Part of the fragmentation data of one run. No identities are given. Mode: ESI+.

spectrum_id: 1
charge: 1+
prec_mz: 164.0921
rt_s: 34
masses: [51.015, 55.011, 55.047, 66.026, 71.054, 77.033, 78.033, 79.008, 79.046, 94.029, 94.056, 96.048, 103.044, 105.050, 105.060, 108.033, 108.049, 108.070, 108.971, 109.075, 119.025, 119.053, 120.034, 120.076, 121.041, 121.077, 122.049, 123.056, 124.065, 136.097, 138.047, 147.052, 149.062, 150.033, 151.028, 162.066]
heights: [15, 41, 24, 14, 15, 33, 16, 34, 33, 92, 36, 36, 16, 35, 15, 18, 42, 41, 21, 36, 35, 20, 100, 14, 35, 34, 73, 15, 20, 14, 15, 24, 59, 21, 14, 56]

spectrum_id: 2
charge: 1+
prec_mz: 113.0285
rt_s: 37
masses: [53.038, 55.931, 58.992, 62.015, 68.050, 70.994, 72.937, 80.027, 85.009]
heights: [16, 15, 20, 4, 31, 100, 23, 10, 13]

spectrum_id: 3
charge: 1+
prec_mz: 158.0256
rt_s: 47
masses: [55.035, 57.014, 58.973, 70.971, 71.026, 71.979, 72.023, 77.016, 79.029, 81.021, 84.988, 90.997, 91.031, 94.027, 95.887, 103.032, 104.025, 105.045, 106.024, 111.997, 113.005, 115.029, 117.018, 117.036, 120.041, 130.034, 131.027, 131.045, 132.040, 132.054, 134.055, 143.048, 144.014, 146.038, 146.049, 147.043]
heights: [85, 33, 16, 26, 23, 18, 16, 22, 15, 39, 14, 30, 53, 34, 27, 26, 24, 45, 25, 84, 100, 18, 21, 58, 24, 19, 28, 54, 29, 49, 32, 26, 14, 36, 26, 32]

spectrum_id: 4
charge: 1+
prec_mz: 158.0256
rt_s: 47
masses: [51.003, 63.000, 64.948, 65.018, 66.025, 67.993, 69.014, 70.976, 77.015, 78.013, 79.033, 80.026, 87.005, 89.015, 90.008, 90.026, 91.029, 93.034, 96.881, 98.969, 103.028, 104.024, 111.997, 113.006, 115.032, 117.032, 120.025, 128.023, 129.036, 130.038, 133.024, 142.038, 144.043, 144.055, 145.022, 146.038]
heights: [35, 19, 13, 16, 19, 19, 13, 33, 74, 29, 60, 28, 24, 100, 13, 43, 69, 21, 16, 17, 57, 23, 81, 76, 44, 28, 15, 24, 18, 84, 17, 24, 13, 14, 20, 14]

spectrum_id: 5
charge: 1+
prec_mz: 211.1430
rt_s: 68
masses: [69.063, 70.024, 70.059, 71.061, 72.036, 86.088, 91.051, 122.082, 138.118, 141.064, 155.071, 155.157, 156.074, 165.106, 168.037, 168.079, 169.085, 170.070, 183.141, 194.108, 195.051, 195.082, 195.969]
heights: [25, 29, 100, 37, 21, 98, 85, 17, 17, 9, 12, 7, 19, 7, 16, 16, 23, 9, 83, 13, 13, 58, 10]

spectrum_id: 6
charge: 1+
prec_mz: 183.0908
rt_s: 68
masses: [69.062, 70.058, 71.078, 84.072, 91.051, 93.874, 98.049, 98.089, 109.060, 125.014, 127.080, 131.039, 138.118, 139.136, 144.073, 155.105, 155.144, 156.158, 178.007, 181.065]
heights: [34, 51, 13, 46, 18, 5, 22, 5, 14, 10, 18, 25, 100, 7, 11, 16, 26, 9, 10, 8]

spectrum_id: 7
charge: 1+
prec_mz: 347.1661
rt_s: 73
masses: [85.052, 110.045, 130.050, 135.081, 142.077, 145.059, 157.018, 188.052, 188.077, 191.062, 194.101, 202.090, 203.062, 207.050, 218.031, 220.080, 223.069, 225.070, 235.052, 236.034, 238.091, 239.068, 241.095, 261.114, 273.116, 276.113, 284.111, 290.123, 301.091, 302.156, 303.091, 329.169, 330.096, 330.133, 331.146, 332.128]
heights: [39, 34, 59, 47, 45, 54, 57, 30, 37, 94, 40, 39, 33, 34, 22, 41, 94, 25, 38, 100, 38, 32, 34, 45, 25, 23, 24, 24, 54, 56, 29, 35, 27, 27, 77, 45]

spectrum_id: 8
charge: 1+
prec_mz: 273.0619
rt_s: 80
masses: [86.096, 109.105, 111.060, 115.051, 120.078, 137.062, 187.043, 231.140, 232.072, 244.132, 245.124, 246.143, 248.147, 256.130, 273.063]
heights: [5, 4, 4, 3, 3, 4, 2, 1, 3, 1, 1, 2, 5, 9, 100]

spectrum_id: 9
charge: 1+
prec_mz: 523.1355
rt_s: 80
masses: [55.053, 105.069, 130.063, 134.103, 148.059, 171.088, 174.055, 174.084, 177.098, 179.054, 182.115, 204.099, 209.009, 232.046, 236.098, 242.072, 273.060, 273.146, 273.169, 274.060, 291.155, 310.077, 310.134, 321.154, 327.140, 354.119, 354.157, 363.141, 369.190, 407.235, 413.157, 426.195, 433.146, 438.126, 465.170, 481.230]
heights: [54, 44, 39, 24, 17, 24, 12, 29, 15, 12, 21, 23, 13, 12, 10, 16, 100, 10, 20, 16, 20, 18, 12, 12, 32, 11, 12, 24, 12, 23, 12, 13, 17, 20, 18, 14]

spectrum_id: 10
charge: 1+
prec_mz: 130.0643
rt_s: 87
masses: [58.063, 86.092, 103.048, 130.061]
heights: [4, 80, 6, 100]

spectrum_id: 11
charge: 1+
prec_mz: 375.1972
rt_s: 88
masses: [81.022, 85.029, 95.039, 105.060, 107.047, 109.073, 117.056, 120.075, 121.049, 124.062, 131.050, 135.043, 135.067, 140.045, 158.078, 168.124, 171.057, 172.068, 174.119, 177.087, 180.067, 189.079, 202.108, 215.104, 218.109, 229.043, 236.094, 243.073, 249.121, 251.080, 256.132, 257.083, 263.119, 273.145, 290.066, 332.107]
heights: [22, 13, 13, 21, 26, 12, 12, 30, 13, 13, 11, 15, 14, 13, 10, 10, 14, 30, 22, 11, 12, 9, 10, 9, 10, 9, 13, 100, 12, 10, 15, 17, 11, 10, 11, 25]

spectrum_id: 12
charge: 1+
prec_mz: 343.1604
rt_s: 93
masses: [55.029, 69.005, 72.054, 81.054, 96.014, 106.032, 108.099, 111.038, 121.075, 123.010, 136.046, 176.037, 177.028, 178.089, 181.042, 182.039, 186.016, 200.076, 208.072, 211.071, 216.111, 220.095, 221.034, 223.058, 232.083, 237.051, 238.084, 253.156, 255.084, 266.045, 281.094, 298.097, 298.128, 302.122, 316.136, 327.100]
heights: [4, 5, 4, 10, 6, 5, 4, 4, 5, 4, 7, 6, 7, 5, 100, 7, 6, 5, 4, 10, 6, 5, 6, 6, 4, 6, 4, 6, 5, 4, 5, 4, 4, 6, 6, 7]

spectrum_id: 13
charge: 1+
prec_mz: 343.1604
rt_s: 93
masses: [58.039, 61.969, 68.022, 78.006, 81.003, 83.020, 84.051, 87.038, 91.025, 100.044, 103.022, 105.040, 118.002, 121.034, 130.033, 135.058, 144.044, 144.995, 154.031, 157.066, 172.045, 180.058, 181.042, 182.046, 189.062, 196.067, 198.056, 198.096, 212.033, 232.071, 257.069, 259.080, 270.104, 274.052, 284.053, 318.118]
heights: [10, 5, 6, 5, 7, 7, 5, 6, 7, 8, 19, 10, 10, 8, 6, 12, 6, 6, 23, 8, 8, 5, 100, 10, 9, 9, 5, 5, 6, 8, 6, 6, 5, 11, 8, 7]

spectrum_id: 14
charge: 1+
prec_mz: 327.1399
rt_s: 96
masses: [109.016, 155.058, 195.054, 196.066, 199.064, 213.061, 223.085, 241.097, 242.101, 271.166, 286.170, 309.115]
heights: [12, 8, 45, 10, 5, 5, 28, 100, 15, 8, 4, 5]

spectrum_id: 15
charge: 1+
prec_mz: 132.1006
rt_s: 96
masses: [54.943, 55.047, 56.045, 58.059, 59.066, 60.074, 65.034, 66.038, 67.047, 71.024, 73.022, 77.032, 78.025, 79.047, 80.042, 81.028, 81.047, 86.088, 87.093, 91.046, 92.043, 93.063, 104.048, 105.046, 105.061, 107.041, 107.067, 114.994, 115.044, 116.040, 117.050, 117.067, 118.036, 118.066, 119.026, 120.059]
heights: [8, 15, 16, 100, 70, 21, 11, 12, 7, 8, 45, 93, 18, 20, 30, 7, 7, 14, 7, 22, 29, 16, 5, 9, 20, 10, 7, 7, 13, 12, 17, 16, 7, 9, 5, 14]

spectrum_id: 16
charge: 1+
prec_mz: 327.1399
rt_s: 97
masses: [108.043, 144.084, 161.089, 177.043, 195.063, 209.111, 232.090, 245.083, 280.125, 282.123, 312.116, 312.154, 325.390, 327.137]
heights: [11, 2, 5, 8, 4, 6, 2, 4, 6, 1, 3, 4, 2, 100]

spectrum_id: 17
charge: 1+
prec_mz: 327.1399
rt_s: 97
masses: [84.075, 95.043, 102.056, 109.021, 112.082, 117.071, 125.035, 137.019, 147.110, 148.067, 149.049, 160.981, 164.062, 168.064, 177.047, 179.027, 195.057, 197.063, 215.070, 228.053, 235.075, 241.100, 242.104, 245.083, 246.121, 259.119, 281.124, 282.146, 284.171, 286.145, 309.028, 309.125, 310.129, 311.132, 312.149, 327.136]
heights: [29, 25, 9, 16, 14, 7, 18, 18, 27, 16, 11, 10, 6, 11, 6, 12, 64, 10, 42, 4, 5, 70, 8, 15, 9, 14, 11, 10, 13, 7, 8, 12, 5, 10, 26, 100]

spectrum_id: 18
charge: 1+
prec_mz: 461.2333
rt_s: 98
masses: [86.090, 91.048, 105.028, 107.044, 108.037, 114.989, 137.018, 137.054, 141.067, 161.064, 165.061, 178.144, 181.083, 182.070, 193.037, 202.044, 215.073, 215.117, 235.073, 240.127, 247.136, 252.073, 286.150, 292.128, 301.117, 311.210, 318.166, 323.148, 329.143, 330.149, 341.082, 343.192, 357.187, 363.138, 371.242, 395.112]
heights: [35, 74, 54, 43, 52, 52, 72, 31, 36, 42, 67, 36, 29, 47, 57, 34, 76, 35, 45, 100, 30, 40, 46, 38, 53, 42, 33, 37, 37, 37, 35, 40, 31, 31, 33, 43]

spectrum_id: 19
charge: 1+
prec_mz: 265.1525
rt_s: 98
masses: [72.076, 97.023, 101.017, 107.065, 115.067, 122.061, 130.050, 135.114, 138.086, 149.062, 150.089, 165.075, 166.070, 169.115, 178.112, 181.048, 181.063, 182.113, 184.068, 194.110, 195.115, 201.092, 201.149, 209.116, 210.139, 219.087, 219.142, 222.080, 222.140, 239.130, 240.144, 247.117, 247.137, 249.057, 250.136, 265.149]
heights: [9, 14, 7, 8, 9, 10, 8, 8, 13, 22, 9, 7, 7, 7, 10, 10, 14, 9, 16, 28, 17, 15, 9, 12, 12, 16, 14, 9, 13, 8, 7, 13, 16, 16, 26, 100]

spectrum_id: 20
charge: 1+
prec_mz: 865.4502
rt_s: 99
masses: [341.198, 408.140, 452.504, 454.171, 480.885, 483.238, 566.274, 735.220, 748.184, 865.451]
heights: [1, 3, 1, 1, 1, 1, 1, 2, 1, 100]

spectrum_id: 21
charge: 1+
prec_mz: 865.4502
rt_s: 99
masses: [140.057, 208.080, 331.148, 336.064, 383.139, 401.165, 411.254, 421.151, 436.240, 437.230, 442.065, 458.161, 477.194, 480.256, 508.173, 509.196, 539.261, 543.259, 546.310, 556.240, 558.252, 587.033, 587.183, 595.187, 638.200, 649.335, 692.290, 723.395, 806.301, 817.793, 837.461, 838.454, 847.466, 850.230, 860.126, 865.451]
heights: [3, 1, 1, 2, 1, 1, 1, 2, 1, 2, 2, 1, 1, 1, 1, 2, 2, 1, 1, 2, 1, 2, 1, 2, 1, 1, 1, 2, 1, 2, 1, 2, 1, 1, 1, 100]

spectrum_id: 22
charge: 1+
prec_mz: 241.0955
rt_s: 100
masses: [55.006, 57.057, 70.053, 71.073, 94.049, 97.084, 103.044, 105.059, 117.054, 128.053, 129.087, 131.032, 136.058, 138.108, 149.082, 151.006, 157.077, 158.070, 167.042, 169.064, 170.080, 172.057, 173.101, 181.020, 183.145, 184.056, 186.074, 187.950, 190.015, 197.044, 198.078, 211.068, 212.077, 223.071, 224.069, 226.069]
heights: [73, 53, 61, 66, 73, 60, 45, 32, 37, 74, 44, 72, 74, 45, 87, 41, 60, 48, 41, 67, 39, 46, 100, 53, 48, 32, 36, 53, 48, 39, 41, 82, 61, 44, 33, 68]

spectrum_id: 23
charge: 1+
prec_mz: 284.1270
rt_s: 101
masses: [127.107, 130.067, 142.030, 154.069, 168.060, 171.113, 200.061, 203.080, 211.176, 230.076, 231.085, 238.084, 239.123, 240.092, 243.112, 258.139, 269.122, 284.124]
heights: [5, 2, 3, 1, 3, 1, 2, 1, 2, 25, 1, 3, 1, 3, 2, 5, 1, 100]

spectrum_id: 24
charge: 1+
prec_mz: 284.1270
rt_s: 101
masses: [56.048, 57.066, 60.040, 69.028, 70.059, 70.069, 70.989, 77.035, 79.051, 82.012, 91.051, 95.049, 102.045, 103.048, 115.052, 116.053, 118.039, 129.068, 130.059, 131.007, 131.045, 131.063, 134.096, 143.067, 144.076, 151.068, 156.077, 168.083, 171.064, 181.056, 182.090, 186.083, 187.028, 196.076, 201.122, 217.055]
heights: [46, 38, 26, 29, 28, 35, 22, 25, 66, 46, 37, 42, 22, 40, 60, 58, 23, 67, 29, 24, 23, 27, 36, 33, 28, 24, 100, 22, 31, 32, 22, 35, 38, 29, 31, 23]

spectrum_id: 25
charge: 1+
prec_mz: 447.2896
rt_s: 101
masses: [69.027, 84.040, 118.059, 119.067, 119.078, 124.104, 130.060, 136.058, 146.056, 147.056, 163.029, 170.081, 177.096, 182.082, 183.086, 184.074, 188.064, 203.148, 211.081, 214.079, 231.107, 244.087, 255.141, 265.010, 270.110, 271.120, 273.092, 302.104, 307.144, 317.161, 338.118, 344.180, 366.113, 390.237, 430.221, 447.289]
heights: [7, 9, 19, 16, 8, 18, 9, 8, 12, 8, 14, 10, 7, 7, 8, 6, 17, 10, 7, 6, 7, 9, 8, 10, 11, 11, 7, 8, 7, 6, 11, 9, 7, 9, 7, 100]

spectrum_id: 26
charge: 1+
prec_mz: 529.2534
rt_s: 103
masses: [106.123, 118.035, 124.938, 126.040, 154.034, 190.039, 195.054, 225.109, 239.026, 264.000, 286.057, 287.070, 313.046, 320.184, 335.133, 342.064, 345.121, 346.060, 352.108, 353.144, 369.085, 395.083, 401.169, 416.106, 445.188, 469.113, 471.250, 472.054, 511.152, 511.197, 513.247, 514.172, 527.367]
heights: [25, 60, 57, 80, 64, 67, 98, 40, 40, 55, 71, 100, 55, 23, 22, 44, 27, 28, 35, 36, 89, 22, 56, 47, 35, 96, 24, 50, 51, 36, 29, 32, 32]

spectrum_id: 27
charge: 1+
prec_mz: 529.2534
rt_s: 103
masses: [55.014, 80.955, 86.051, 95.001, 109.054, 124.938, 125.030, 135.061, 137.013, 149.997, 154.105, 158.008, 161.993, 178.027, 180.997, 188.087, 199.007, 208.095, 213.030, 239.030, 240.027, 252.057, 255.007, 276.058, 286.014, 295.031, 297.021, 302.093, 314.128, 322.074, 351.077, 369.094, 370.094, 371.092, 399.155, 412.144]
heights: [15, 7, 10, 13, 7, 6, 5, 12, 6, 5, 7, 7, 6, 5, 11, 6, 6, 6, 7, 36, 6, 7, 6, 5, 5, 7, 9, 9, 5, 5, 11, 100, 12, 9, 5, 5]

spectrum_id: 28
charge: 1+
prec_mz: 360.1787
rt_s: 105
masses: [86.049, 102.990, 155.071, 185.029, 210.038, 212.047, 214.031, 225.088, 228.049, 229.088, 237.088, 246.015, 258.058, 258.084, 262.064, 270.094, 282.094, 283.099, 284.106, 294.090, 296.100, 298.090, 300.107, 303.066, 314.124, 315.128, 316.098, 318.173, 324.105, 325.119, 342.114, 342.237, 344.072, 345.071, 345.190, 360.174]
heights: [18, 20, 14, 26, 6, 14, 11, 9, 6, 11, 10, 16, 12, 17, 6, 100, 70, 11, 23, 8, 12, 24, 55, 19, 24, 13, 11, 11, 33, 30, 23, 16, 23, 14, 10, 45]

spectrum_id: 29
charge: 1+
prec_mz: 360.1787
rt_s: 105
masses: [84.033, 102.988, 103.937, 109.017, 130.961, 149.079, 155.021, 156.024, 167.018, 181.043, 184.039, 186.033, 191.023, 214.026, 217.042, 235.075, 241.081, 250.046, 254.098, 258.095, 259.061, 260.036, 266.095, 270.095, 271.108, 272.113, 275.106, 282.095, 291.082, 296.117, 297.113, 300.104, 301.111, 314.127, 324.107, 342.116]
heights: [15, 14, 15, 14, 12, 10, 13, 13, 21, 9, 22, 19, 10, 11, 9, 16, 11, 11, 20, 30, 10, 12, 9, 100, 17, 14, 10, 61, 11, 41, 12, 73, 13, 38, 21, 14]

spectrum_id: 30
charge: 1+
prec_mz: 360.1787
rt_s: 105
masses: [56.007, 62.937, 69.025, 70.030, 72.985, 80.003, 82.020, 84.034, 97.016, 121.014, 128.010, 129.018, 131.977, 134.014, 141.018, 143.032, 153.019, 155.021, 155.032, 156.030, 157.032, 166.064, 167.018, 168.027, 169.036, 170.042, 184.058, 186.001, 186.034, 195.053, 215.201, 243.033, 244.030, 262.053, 278.097, 282.092]
heights: [38, 22, 28, 22, 20, 38, 33, 24, 36, 21, 26, 46, 33, 18, 19, 34, 42, 40, 36, 84, 47, 25, 40, 100, 42, 27, 36, 17, 40, 29, 34, 22, 29, 18, 17, 18]

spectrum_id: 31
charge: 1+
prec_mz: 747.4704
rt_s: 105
masses: [140.013, 306.040, 380.179, 444.160, 452.163, 477.191, 512.174, 514.260, 667.291, 687.369, 742.760, 744.262]
heights: [64, 14, 20, 12, 39, 23, 49, 13, 29, 11, 17, 100]

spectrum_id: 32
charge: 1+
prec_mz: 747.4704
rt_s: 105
masses: [212.187, 247.049, 248.109, 286.039, 295.087, 302.007, 377.166, 383.084, 389.111, 397.118, 408.132, 423.176, 428.100, 429.152, 443.106, 452.551, 459.278, 475.177, 475.275, 489.202, 502.206, 513.051, 515.239, 561.082, 575.226, 590.196, 603.384, 617.240, 631.289, 638.267, 702.429, 704.285, 715.356, 729.249]
heights: [42, 27, 57, 48, 49, 38, 34, 62, 36, 46, 49, 37, 66, 51, 38, 34, 33, 41, 29, 74, 50, 36, 64, 46, 37, 30, 27, 27, 32, 42, 68, 86, 100, 29]

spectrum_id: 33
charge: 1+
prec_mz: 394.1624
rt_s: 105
masses: [55.014, 69.027, 71.004, 83.997, 91.008, 101.013, 103.006, 104.010, 105.021, 106.024, 107.038, 130.018, 148.996, 152.072, 155.049, 156.023, 162.075, 169.008, 173.052, 180.026, 183.009, 195.046, 197.175, 203.042, 209.058, 214.050, 233.071, 242.077, 248.097, 261.035, 269.069, 270.073, 309.038, 347.119, 349.098, 350.132]
heights: [38, 44, 38, 29, 100, 24, 32, 36, 28, 23, 28, 22, 24, 31, 23, 23, 37, 24, 36, 43, 79, 25, 25, 26, 29, 48, 39, 27, 32, 26, 27, 28, 22, 34, 23, 22]

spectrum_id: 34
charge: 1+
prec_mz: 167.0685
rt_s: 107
masses: [77.027, 81.056, 83.074, 84.006, 91.040, 92.036, 97.050, 98.045, 100.060, 105.056, 109.049, 109.084, 113.044, 121.053, 125.050, 126.112, 139.056, 140.037, 141.131, 149.118, 155.054]
heights: [8, 6, 12, 13, 23, 6, 11, 5, 12, 20, 15, 7, 19, 100, 11, 10, 5, 27, 9, 10, 6]

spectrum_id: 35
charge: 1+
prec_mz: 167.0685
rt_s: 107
masses: [51.012, 53.030, 55.009, 55.043, 65.028, 66.035, 67.008, 69.056, 70.983, 73.016, 77.026, 78.037, 81.041, 88.004, 89.025, 91.043, 94.055, 101.027, 102.033, 103.042, 110.044, 113.021, 114.037, 115.037, 117.040, 126.046, 127.039, 128.042, 129.062, 130.049, 139.033, 140.020, 141.053, 143.057, 152.048, 154.051]
heights: [37, 16, 51, 25, 71, 14, 31, 30, 14, 19, 100, 9, 21, 20, 17, 79, 12, 18, 21, 20, 15, 14, 17, 56, 13, 18, 8, 22, 10, 8, 8, 13, 38, 29, 21, 37]

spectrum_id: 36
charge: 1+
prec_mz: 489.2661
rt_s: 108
masses: [70.056, 147.053, 155.055, 156.063, 157.063, 167.057, 169.036, 177.064, 178.108, 187.045, 190.197, 191.068, 238.143, 268.706, 273.123, 280.129, 293.117, 301.111, 319.177, 320.100, 325.183, 326.186, 329.144, 330.144, 343.095, 357.178, 357.385, 358.180, 362.782]
heights: [11, 12, 34, 5, 7, 11, 7, 13, 5, 28, 8, 4, 7, 4, 7, 11, 6, 8, 13, 8, 41, 9, 37, 15, 7, 100, 6, 30, 5]

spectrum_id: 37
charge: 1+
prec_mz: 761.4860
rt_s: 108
masses: [241.062, 264.117, 295.087, 310.091, 405.123, 449.120, 508.269, 521.174, 587.369, 600.304, 608.153, 657.258, 761.487]
heights: [2, 1, 1, 1, 1, 1, 1, 1, 1, 1, 1, 1, 100]

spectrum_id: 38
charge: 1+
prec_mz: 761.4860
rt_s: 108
masses: [140.053, 189.970, 206.049, 243.848, 256.115, 260.758, 283.104, 316.132, 356.076, 362.223, 368.030, 383.148, 394.227, 403.098, 432.207, 433.161, 449.131, 452.145, 475.306, 483.234, 489.269, 521.193, 603.375, 627.135, 630.252, 637.165, 690.274, 700.258, 701.337, 715.423, 744.454, 757.159, 761.485]
heights: [2, 2, 1, 1, 1, 1, 2, 1, 1, 1, 1, 1, 1, 1, 1, 1, 2, 1, 1, 1, 1, 2, 1, 1, 2, 1, 1, 1, 1, 1, 2, 1, 100]

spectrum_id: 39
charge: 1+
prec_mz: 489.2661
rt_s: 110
masses: [155.052, 187.042, 329.143, 357.176, 358.180]
heights: [7, 14, 37, 100, 29]

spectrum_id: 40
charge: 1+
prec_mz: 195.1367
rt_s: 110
masses: [55.045, 57.023, 57.060, 69.058, 70.060, 71.074, 77.026, 79.042, 81.022, 81.058, 82.052, 91.041, 93.054, 94.052, 95.054, 95.071, 97.051, 98.053, 99.030, 99.069, 108.067, 109.087, 112.059, 115.039, 128.053, 138.113, 139.048, 140.056, 141.058, 141.074, 150.112, 151.113]
heights: [8, 6, 6, 27, 7, 14, 17, 10, 8, 6, 53, 15, 13, 100, 12, 10, 7, 4, 5, 8, 36, 11, 13, 8, 4, 4, 4, 19, 4, 10, 61, 5]

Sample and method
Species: Antarctic bacteria
Mass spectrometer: Agilent QTOF
Sample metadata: treatment: untreated control; medium: M2
Data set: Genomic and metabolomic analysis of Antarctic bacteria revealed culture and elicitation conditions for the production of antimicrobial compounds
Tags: Metabolome, Antarctic, Bacteria
